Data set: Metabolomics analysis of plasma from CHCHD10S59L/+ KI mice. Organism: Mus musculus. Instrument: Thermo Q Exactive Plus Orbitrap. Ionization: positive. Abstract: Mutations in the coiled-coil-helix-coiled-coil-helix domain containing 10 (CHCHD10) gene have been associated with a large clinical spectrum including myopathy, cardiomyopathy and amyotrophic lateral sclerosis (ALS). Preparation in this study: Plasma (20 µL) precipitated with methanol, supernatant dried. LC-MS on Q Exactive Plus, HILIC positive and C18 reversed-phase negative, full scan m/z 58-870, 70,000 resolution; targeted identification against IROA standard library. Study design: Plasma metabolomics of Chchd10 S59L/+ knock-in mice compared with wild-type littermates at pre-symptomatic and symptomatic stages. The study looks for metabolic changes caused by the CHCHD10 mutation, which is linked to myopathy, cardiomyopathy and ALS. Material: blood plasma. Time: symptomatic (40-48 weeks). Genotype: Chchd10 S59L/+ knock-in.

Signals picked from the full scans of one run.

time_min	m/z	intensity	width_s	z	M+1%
8.60	86.061	5.5e5	8	-	-
8.61	638.405	8.0e5	4	-	-
8.61	639.413	1.5e6	3	1	39
8.61	808.573	5.8e5	11	1	58
8.61	661.395	5.7e5	4	-	-
8.61	644.392	4.3e5	4	-	-
8.62	112.076	5.3e5	3	-	-
8.64	660.389	4.4e5	5	-	-
8.65	589.434	2.4e6	4	1	39
8.65	611.416	7.3e5	4	1	36
8.65	61.041	5.4e5	15	-	-
8.66	634.410	1.3e6	5	1	39
8.67	731.608	7.5e5	4	1	47
8.68	729.593	1.1e6	3	1	40
8.68	718.432	4.3e5	9	1	47
8.68	112.076	5.0e5	2	-	-
8.69	84.082	1.2e6	4	1	7
8.69	624.389	5.3e5	3	1	34
8.70	114.092	4.8e5	3	-	-
8.71	173.129	6.9e5	4	-	-
8.72	678.437	1.1e6	8	1	33
8.72	548.336	4.7e5	3	1	27
8.73	525.191	6.9e5	7	-	-
8.73	650.441	6.3e5	6	-	-
8.74	114.092	4.3e5	2	-	-
8.75	648.425	5.0e5	9	1	40
8.75	620.394	2.6e6	5	1	36
8.75	634.374	5.8e5	4	1	36
8.75	632.394	4.9e5	5	-	-
8.75	524.336	6.2e5	4	1	31
8.75	722.462	3.5e5	5	1	49
8.76	552.367	9.7e5	4	1	28
8.76	127.051	6.1e5	5	-	-
8.78	90.056	3.6e5	4	-	-
8.79	725.559	1.4e6	4	-	-
8.80	741.533	9.9e5	4	1	37
8.80	184.074	1.4e6	6	1	6
8.80	726.563	5.8e5	4	-	-
8.80	706.587	3.6e5	4	1	16
8.81	739.518	5.1e5	3	-	-
8.81	610.374	4.6e5	4	1	34
8.83	723.544	6.8e5	4	1	51
8.83	61.041	5.1e5	2	-	-
8.84	666.472	1.6e6	4	1	35
8.84	494.325	7.8e5	6	1	31
8.84	644.392	9.4e5	5	1	31
8.84	660.365	6.2e5	4	1	35
8.84	202.119	5.0e5	12	-	-
8.84	124.040	4.3e5	4	-	-
8.84	680.452	4.2e5	14	-	-
8.85	215.114	6.0e5	3	-	-
8.86	321.063	6.1e5	3	1	12
8.86	664.421	5.3e5	11	-	-
8.86	720.446	3.8e5	7	-	-
8.87	608.394	1.7e6	4	1	33
8.88	628.360	5.1e5	4	1	31
8.89	116.104	4.8e5	2	-	-
8.90	636.389	1.9e6	5	1	38
8.90	204.098	1.3e6	5	-	-
8.90	116.084	1.0e6	2	-	-
8.90	624.388	5.8e5	4	1	37
8.90	650.440	4.4e5	4	-	-
8.91	68.050	3.6e5	4	-	-
8.92	399.110	6.7e5	2	1	12
8.92	680.416	5.5e5	3	1	41
8.92	664.456	4.1e5	5	1	41
8.92	160.035	3.7e5	2	-	-
8.93	675.546	9.3e5	4	1	46
8.93	117.068	9.2e5	5	1	10
8.94	658.410	4.9e5	5	1	34
8.94	622.374	4.7e5	3	1	39
8.95	492.308	3.7e5	3	1	42
8.95	61.041	6.1e5	12	-	-
8.97	524.336	7.6e5	3	1	27
8.97	706.431	5.1e5	19	1	45
8.98	186.113	1.7e6	3	1	11
8.98	302.208	8.8e5	3	1	15
8.99	608.394	1.9e6	6	1	42
8.99	203.140	5.5e5	3	1	13
8.99	666.400	4.0e5	5	-	-
8.99	280.140	1.5e6	16	-	-
8.99	60.045	1.4e6	5	1	4
8.99	88.040	1.0e6	4	-	-
8.99	294.155	7.6e5	25	1	15
8.99	312.112	4.5e5	24	1	20
8.99	328.140	4.1e5	14	-	-
9.00	262.129	1.5e6	14	1	14
9.00	235.093	9.0e5	10	1	10
9.00	83.061	1.4e6	30	-	-
9.01	276.145	6.3e5	25	-	-
9.01	693.419	3.9e5	6	-	-
9.01	223.989	3.9e5	26	-	-
9.01	139.988	4.3e5	6	-	-
9.02	112.076	5.5e5	28	1	10
9.02	184.986	4.1e5	25	-	-
9.03	692.416	8.6e5	10	-	-
9.03	261.145	1.9e6	4	1	13
9.03	606.414	5.0e5	5	1	25
9.04	173.092	6.5e5	4	1	9
9.04	803.558	7.4e5	4	1	44
9.04	618.379	4.1e5	4	1	34
9.04	155.082	3.8e5	4	-	-
9.05	344.219	1.8e6	3	1	16
9.06	624.389	2.6e6	3	1	34
9.07	276.181	4.8e5	4	1	10
9.08	216.073	9.2e5	3	1	8
9.08	120.102	4.1e5	39	-	-
9.09	157.098	1.5e6	4	1	8
9.10	606.378	4.9e5	6	1	38
9.10	120.066	4.6e5	8	-	-
9.12	86.061	1.3e6	7	-	-
9.12	622.410	5.7e5	4	-	-
9.12	202.083	4.0e5	3	-	-
9.13	166.087	8.6e5	6	-	-
9.13	608.467	2.5e6	3	1	35
9.13	622.373	1.2e6	5	1	37
9.13	331.224	5.5e5	6	1	18
9.15	190.083	1.9e6	3	1	6
9.16	88.076	1.7e6	60	-	-
9.16	216.098	8.0e5	3	-	-
9.16	553.407	4.6e5	3	1	20
9.17	552.404	1.4e6	4	-	-
9.17	580.398	5.8e5	4	1	32
9.17	703.541	4.2e5	3	1	39
9.18	276.120	1.2e6	3	1	11
9.19	74.097	1.0e6	29	-	-
9.21	295.130	1.3e6	4	1	15
9.21	594.451	4.2e5	3	1	31
9.22	290.161	1.3e6	3	1	15
9.22	148.133	1.3e6	5	1	8
9.22	247.141	8.3e5	3	1	10
9.23	61.041	5.5e5	11	-	-
9.23	606.451	1.1e6	3	1	38
9.24	84.082	3.6e5	5	-	-
9.25	550.388	1.6e6	4	1	30
9.26	538.388	1.5e6	4	1	32
9.26	508.377	5.3e5	3	1	26
9.27	112.076	5.0e5	3	-	-
9.30	580.435	2.5e6	3	1	33
9.30	104.071	4.5e5	6	-	-
9.30	175.072	9.5e5	3	1	10
9.31	84.045	1.7e6	4	1	5
9.31	102.056	1.4e6	4	1	5
9.31	344.230	1.1e6	3	1	17
9.31	748.478	4.4e5	3	1	39
9.31	282.119	4.3e5	25	1	13
9.32	434.303	1.2e6	3	1	24
9.32	624.426	8.1e5	3	1	31
9.33	311.125	6.3e5	3	-	-
9.33	548.373	9.2e5	3	-	-
9.34	166.087	7.4e5	10	-	-
9.34	70.066	6.3e5	1	-	-
9.34	61.041	4.8e5	2	-	-
9.35	506.362	6.0e5	3	1	31
9.35	566.384	4.8e5	5	1	35
9.35	76.040	7.4e5	1	-	-
9.36	168.066	9.4e5	6	-	-
9.36	98.985	1.0e6	6	-	-
9.36	74.097	7.5e5	1	-	-
9.36	112.076	5.9e5	41	-	-
9.37	125.000	6.0e5	6	-	-
9.37	114.092	5.4e5	41	-	-
9.37	632.394	5.1e5	4	-	-
9.37	173.021	4.0e5	4	-	-
9.38	562.329	1.2e6	3	1	29
9.38	398.139	5.0e5	3	1	19
9.38	76.040	1.3e6	3	-	-
9.39	72.082	7.3e5	5	-	-
9.39	61.041	5.6e5	1	-	-
9.39	578.420	2.2e6	3	1	35
9.39	666.400	9.3e5	5	1	45
9.39	566.419	5.0e5	3	1	41
9.39	608.394	1.4e6	3	1	34
9.39	652.384	1.4e6	4	-	-
9.40	618.378	1.1e6	4	1	35
9.41	653.387	5.9e5	4	-	-
9.41	152.071	6.3e5	4	-	-
9.43	542.325	1.8e6	3	1	35
9.43	74.097	8.5e5	4	-	-
9.43	560.313	8.2e5	4	1	31
9.43	638.276	7.1e5	6	-	-
9.44	61.041	5.0e5	1	-	-
9.45	145.050	7.8e5	1	-	-
9.45	247.129	7.5e5	3	1	14
9.45	175.083	3.8e5	2	-	-
9.46	74.097	8.8e5	2	-	-
9.46	497.160	4.6e5	9	-	-
9.47	480.346	2.0e6	4	1	29
9.47	721.450	3.9e5	4	-	-
9.47	58.066	1.2e6	2	-	-
9.47	122.097	1.9e6	104	-	-
9.47	106.087	1.7e6	94	-	-
9.47	151.116	4.8e5	35	-	-
9.47	596.394	4.3e5	5	-	-
9.48	182.986	4.0e5	6	-	-
9.48	511.360	9.6e5	4	1	21
9.48	720.447	9.6e5	3	-	-
9.48	246.109	4.9e5	4	-	-
9.48	490.818	4.0e5	13	-	-
9.49	100.112	4.7e5	3	-	-
9.49	100.076	4.5e5	55	-	-
9.49	58.066	1.7e6	3	-	-
9.49	308.092	1.7e6	3	-	-
9.49	570.357	1.3e6	3	1	42
9.49	60.082	4.8e5	3	-	-
9.49	203.894	4.0e5	2	-	-
9.50	144.102	2.4e6	4	1	12
9.50	59.074	1.0e6	3	-	-
9.50	74.097	9.1e5	5	-	-
9.50	102.092	8.2e5	3	-	-
9.50	128.071	1.7e6	170	-	-
9.50	407.240	1.6e6	3	1	17
9.50	316.188	4.0e5	4	-	-
9.51	296.259	4.2e5	2	-	-
9.51	87.056	7.4e5	2	-	-
9.51	278.124	5.6e5	9	-	-
9.51	136.112	3.6e5	50	-	-
9.51	83.061	1.3e6	9	-	-
9.51	150.128	3.7e5	22	-	-
9.51	723.458	3.6e5	2	-	-
9.52	572.372	1.1e6	4	1	49
9.52	59.074	8.1e5	1	-	-
9.52	652.384	3.9e5	4	1	42
9.53	542.323	2.6e6	2	1	28
9.53	430.127	2.2e6	3	1	29
9.53	558.297	1.7e6	3	1	27
9.53	176.129	9.3e5	4	1	12
9.53	114.092	7.7e5	26	-	-
9.53	72.082	6.7e5	3	-	-
9.53	203.114	1.8e6	4	-	-
9.54	116.035	3.6e5	4	-	-
9.54	508.341	9.6e5	3	1	29
9.55	104.108	1.4e6	4	-	-
9.55	131.090	5.5e5	11	-	-
9.56	590.323	1.3e6	3	1	42
9.57	606.297	1.1e6	3	1	36
9.57	144.066	1.6e6	126	-	-
9.58	98.985	1.1e6	5	-	-
9.58	161.092	5.3e5	4	-	-
9.58	231.062	1.5e6	3	1	10
9.58	125.000	1.4e6	5	-	-
9.58	83.061	1.3e6	7	-	-
9.58	478.330	1.0e6	3	1	31
9.58	72.082	4.0e5	2	-	-
9.59	652.384	4.4e5	2	-	-
9.59	566.456	4.3e5	3	1	50
9.59	110.028	1.5e6	3	-	-
9.59	114.067	1.3e6	2	-	-
9.59	74.097	7.2e5	2	-	-
9.59	61.041	6.7e5	9	-	-
9.59	624.389	3.6e5	9	-	-
9.60	699.412	2.5e6	3	1	39
9.60	217.130	8.5e5	3	-	-
9.60	132.037	4.8e5	1	-	-
9.60	571.360	9.6e5	3	1	23
9.61	106.087	1.6e6	9	-	-
9.61	536.373	1.0e6	4	-	-
9.61	276.145	4.2e5	3	-	-
9.62	154.059	1.2e6	3	-	-
9.62	549.376	1.5e6	4	-	-
9.62	136.048	7.8e5	3	-	-
9.63	104.108	1.6e6	2	-	-
9.63	525.287	7.3e5	2	-	-
9.63	679.443	5.4e5	3	1	42
9.63	170.033	8.2e5	6	-	-
9.63	566.323	1.1e6	4	-	-
9.63	537.376	4.3e5	5	-	-
9.64	550.379	4.2e5	2	-	-
9.65	582.298	7.2e5	4	1	36
9.65	104.071	1.2e6	1	-	-
9.65	677.424	7.4e5	5	1	47
9.65	676.913	4.4e5	2	-	-
9.66	524.690	6.3e5	3	1	38
9.66	524.064	5.3e5	3	1	33
9.66	808.487	3.6e5	3	-	-
9.66	666.427	1.2e6	2	2	81
9.66	506.362	1.2e6	2	1	45
9.66	862.575	1.1e6	2	2	82
9.66	200.052	5.3e5	3	-	-
9.66	623.291	3.6e5	3	-	-
9.67	110.009	2.1e6	2	-	-
9.67	303.193	6.4e5	3	-	-
9.67	339.210	5.6e5	2	-	-
9.67	114.067	1.6e6	2	-	-
9.67	600.891	1.3e6	2	2	53
9.67	545.842	6.9e5	3	-	-
9.67	807.525	6.0e5	3	2	93
9.67	627.473	5.0e5	2	-	-
9.67	797.040	1.2e6	2	2	84
9.67	123.041	5.7e5	7	-	-
9.67	546.847	5.4e5	2	-	-
9.67	303.695	4.6e5	2	-	-
9.68	568.362	8.6e5	3	1	25
9.68	611.879	4.9e5	3	2	76
9.68	807.025	4.1e5	3	-	-
9.69	141.066	1.3e6	5	-	-
9.69	653.426	7.7e5	4	1	37
9.70	110.009	2.5e6	7	1	6
9.70	128.020	2.4e6	8	1	15
9.70	534.345	2.1e6	5	2	77
9.70	265.016	7.6e5	4	1	23
9.70	98.985	5.7e5	1	-	-
9.70	242.000	5.1e5	4	-	-
9.70	279.102	3.6e5	2	-	-
9.70	169.046	1.8e6	6	1	15
9.70	795.523	6.6e5	4	2	100
9.71	192.062	2.2e6	6	-	-
9.71	482.326	1.0e6	3	1	36
9.71	130.050	1.6e6	2	-	-
9.71	287.111	6.5e5	3	1	11
9.72	281.672	3.6e5	3	-	-
9.73	794.018	1.7e6	3	2	85
9.73	504.347	1.3e6	2	1	25
9.73	544.829	6.3e5	3	-	-
9.73	98.985	5.8e5	2	-	-
9.73	522.043	5.0e5	3	1	33
9.73	111.010	3.7e5	8	-	-
9.73	194.060	3.6e5	4	-	-
9.73	151.116	3.9e5	2	-	-
9.73	522.679	3.7e5	1	-	-
9.74	74.097	6.2e5	9	-	-
9.75	346.203	5.6e5	2	2	27
9.75	345.702	6.6e5	3	1	23
9.76	527.341	7.2e5	2	2	59
9.76	74.097	6.9e5	5	-	-
9.76	210.073	4.4e5	5	-	-
9.77	131.054	1.7e6	1	-	-
9.77	538.424	1.0e6	3	1	30
9.77	690.397	8.9e5	2	1	49
9.77	532.336	1.5e6	2	-	-
9.77	548.312	1.0e6	2	1	27
9.77	429.721	4.1e5	2	2	66
9.78	185.033	1.4e6	3	-	-
9.78	61.041	6.5e5	10	-	-
9.78	483.155	5.9e5	3	1	48
9.78	337.098	4.4e5	3	1	19
9.78	152.032	3.8e5	4	-	-
9.78	151.048	4.5e5	4	-	-
9.79	169.059	2.2e6	3	-	-
9.79	526.334	4.0e5	3	-	-
9.79	501.748	4.0e5	3	2	73
9.80	215.052	2.3e6	5	-	-
9.80	524.372	1.2e6	3	-	-
9.80	428.713	9.1e5	2	1	40
9.80	148.074	8.5e5	5	-	-
9.80	461.186	3.9e5	3	1	32
9.80	688.881	4.1e5	3	-	-
9.80	102.056	5.9e5	4	-	-
9.80	651.412	5.5e5	3	1	43
9.81	688.381	1.8e6	3	1	61
9.81	429.215	4.9e5	3	2	75
9.81	217.049	4.0e5	5	-	-
9.81	790.994	2.1e6	2	2	107
9.81	171.077	1.9e6	5	1	8
9.81	570.343	7.1e5	4	-	-
9.81	520.648	6.2e5	3	1	24
9.81	346.058	3.9e5	3	-	-
9.81	271.659	3.7e5	3	-	-
9.82	344.693	1.1e6	4	2	56
9.82	615.352	4.7e5	2	2	82
9.82	128.020	1.6e6	10	-	-
9.83	502.329	9.5e5	3	1	34
9.83	664.379	4.7e5	4	-	-
9.83	778.993	2.1e6	2	2	78
9.83	588.316	1.7e6	3	1	53
9.83	143.082	1.0e6	4	-	-
9.83	468.309	8.7e5	4	-	-
9.83	520.027	8.0e5	3	1	29
9.83	230.096	4.1e5	4	-	-
9.84	98.985	8.8e5	2	-	-
9.84	349.055	4.1e5	3	-	-
9.84	60.045	3.8e5	13	-	-
9.84	766.994	2.3e6	2	2	83
9.84	137.046	5.9e5	4	-	-
9.84	520.827	5.3e5	3	-	-
9.84	282.280	3.6e5	3	-	-
9.85	332.693	7.8e5	2	2	56
9.86	755.995	2.6e6	4	-	-
9.86	496.055	1.2e6	3	1	26
9.86	479.331	1.2e6	3	-	-
9.86	420.287	4.2e5	2	-	-
9.86	478.313	5.1e5	3	-	-
9.86	215.085	4.0e5	5	-	-
9.87	496.633	1.8e6	3	1	27
9.87	125.000	1.5e6	6	-	-
9.87	98.985	1.2e6	3	-	-
9.87	770.465	4.3e5	1	-	-
9.88	595.257	1.5e6	2	1	37
9.88	599.441	7.3e5	2	-	-
9.88	522.797	1.5e6	3	2	70
9.88	585.228	7.1e5	2	-	-
9.89	58.065	3.9e5	5	-	-
9.89	756.496	1.1e6	4	2	60
9.89	289.178	7.0e5	5	-	-
9.89	770.967	5.8e5	3	-	-
9.89	182.986	3.9e5	5	-	-
9.89	524.300	3.8e5	3	-	-
9.89	496.041	8.6e5	3	1	32
9.90	518.813	5.2e5	5	-	-
9.90	627.410	4.8e5	4	-	-
